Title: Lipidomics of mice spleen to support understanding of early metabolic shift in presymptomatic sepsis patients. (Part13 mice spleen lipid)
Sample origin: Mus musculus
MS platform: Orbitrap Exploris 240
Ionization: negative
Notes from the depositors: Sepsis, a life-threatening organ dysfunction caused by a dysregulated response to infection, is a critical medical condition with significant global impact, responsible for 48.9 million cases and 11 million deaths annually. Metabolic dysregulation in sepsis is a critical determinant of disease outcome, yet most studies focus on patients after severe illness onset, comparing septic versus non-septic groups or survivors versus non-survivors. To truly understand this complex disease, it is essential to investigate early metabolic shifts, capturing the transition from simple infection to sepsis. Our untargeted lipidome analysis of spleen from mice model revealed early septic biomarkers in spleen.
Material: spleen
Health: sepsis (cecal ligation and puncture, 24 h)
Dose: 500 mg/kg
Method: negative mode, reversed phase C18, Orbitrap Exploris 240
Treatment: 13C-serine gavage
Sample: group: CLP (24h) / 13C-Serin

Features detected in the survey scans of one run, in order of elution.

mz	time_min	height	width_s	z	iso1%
1389.004	13.79	2.3e5	3	1	112
863.183	13.79	2.0e5	4	1	62
1031.158	13.79	1.8e5	4	1	59
1206.093	13.79	1.2e5	3	-	-
205.840	13.80	1.7e5	11	-	-
879.123	13.80	1.3e5	3	-	-
949.162	13.81	6.0e5	6	1	95
1077.188	13.81	2.1e5	5	1	64
207.837	13.81	1.5e5	11	-	-
1075.188	13.81	1.4e5	5	1	105
1174.115	13.81	1.4e5	5	1	101
772.586	13.82	4.0e5	6	1	55
1039.214	13.82	3.9e5	6	-	-
912.671	13.82	1.9e5	5	1	62
221.842	13.82	1.6e5	14	-	-
261.892	13.82	1.5e5	14	-	-
1323.104	13.82	1.5e5	3	1	116
756.590	13.82	1.3e5	5	-	-
1379.219	13.82	1.1e5	14	-	-
664.588	13.83	8.3e5	4	1	50
655.563	13.83	7.7e5	4	1	47
628.544	13.83	7.4e5	4	1	37
1040.215	13.83	4.1e5	7	1	94
654.559	13.83	3.4e5	4	-	-
706.560	13.84	6.0e5	3	1	41
1101.254	13.84	3.9e5	3	1	78
1379.109	13.84	3.3e5	4	1	109
567.088	13.84	3.3e5	3	1	55
493.242	13.84	2.8e5	7	-	-
732.575	13.84	2.4e5	3	-	-
1400.030	13.84	1.9e5	5	1	82
1193.096	13.84	1.8e5	3	-	-
1191.099	13.84	1.6e5	7	-	-
1056.047	13.84	1.6e5	3	1	98
1052.616	13.84	1.4e5	3	1	78
651.550	13.84	1.3e5	3	-	-
1091.221	13.85	8.1e5	3	-	-
990.646	13.85	6.7e5	4	1	58
1146.092	13.85	5.7e5	4	1	95
1145.091	13.85	4.0e5	5	-	-
1121.241	13.85	3.8e5	3	1	63
461.116	13.85	3.7e5	4	1	33
1096.218	13.85	3.3e5	4	-	-
912.624	13.85	3.0e5	3	1	67
867.649	13.85	2.9e5	3	1	55
1114.227	13.85	2.8e5	4	-	-
803.105	13.85	2.7e5	4	1	74
984.630	13.85	2.7e5	4	1	69
927.677	13.85	2.6e5	5	1	53
938.633	13.85	2.5e5	3	1	84
1011.129	13.85	2.3e5	5	1	73
1010.130	13.85	2.2e5	5	-	-
1009.131	13.85	2.2e5	4	-	-
953.589	13.85	2.1e5	4	1	85
1011.200	13.85	2.1e5	5	-	-
1058.635	13.85	2.0e5	4	1	76
1038.235	13.85	2.0e5	3	-	-
893.155	13.85	1.8e5	4	-	-
894.155	13.85	1.7e5	3	1	78
943.560	13.85	1.6e5	3	1	74
1021.575	13.85	1.6e5	3	1	67
1006.616	13.85	1.5e5	4	1	99
607.328	13.85	1.5e5	9	-	-
1282.113	13.85	1.4e5	6	-	-
1074.602	13.85	1.4e5	3	-	-
933.532	13.85	1.4e5	3	-	-
1399.033	13.85	1.3e5	7	-	-
1090.571	13.85	1.2e5	3	-	-
906.634	13.85	1.2e5	3	-	-
215.868	13.85	1.2e5	14	-	-
935.532	13.85	1.2e5	3	-	-
1249.216	13.86	4.0e5	5	1	59
527.447	13.86	3.6e5	3	1	38
1263.137	13.86	3.4e5	12	1	119
1248.218	13.86	3.1e5	4	-	-
1163.218	13.86	2.5e5	3	1	48
1247.220	13.86	2.4e5	6	-	-
798.601	13.86	2.3e5	5	-	-
1429.115	13.86	2.1e5	12	-	-
299.002	13.86	1.9e5	15	-	-
980.615	13.86	1.3e5	4	1	92
968.649	13.86	1.3e5	3	-	-
1303.212	13.86	1.2e5	13	1	102
1048.600	13.86	1.1e5	3	-	-
896.643	13.88	9.5e5	4	1	60
1266.141	13.88	3.4e5	12	1	52
964.630	13.88	2.5e5	4	1	53
833.674	13.88	2.5e5	5	1	52
1328.197	13.88	1.4e5	14	-	-
502.137	13.88	1.4e5	14	-	-
1383.871	13.89	1.9e5	5	-	-
703.581	13.90	6.1e5	3	1	54
804.581	13.90	2.3e5	3	-	-
848.613	13.90	2.0e5	3	-	-
789.521	13.90	2.0e5	3	-	-
1430.118	13.90	1.7e5	12	-	-
1381.219	13.90	1.5e5	14	-	-
806.607	13.91	4.6e5	5	1	55
1388.173	13.92	3.4e5	5	1	65
654.559	13.92	3.3e5	4	-	-
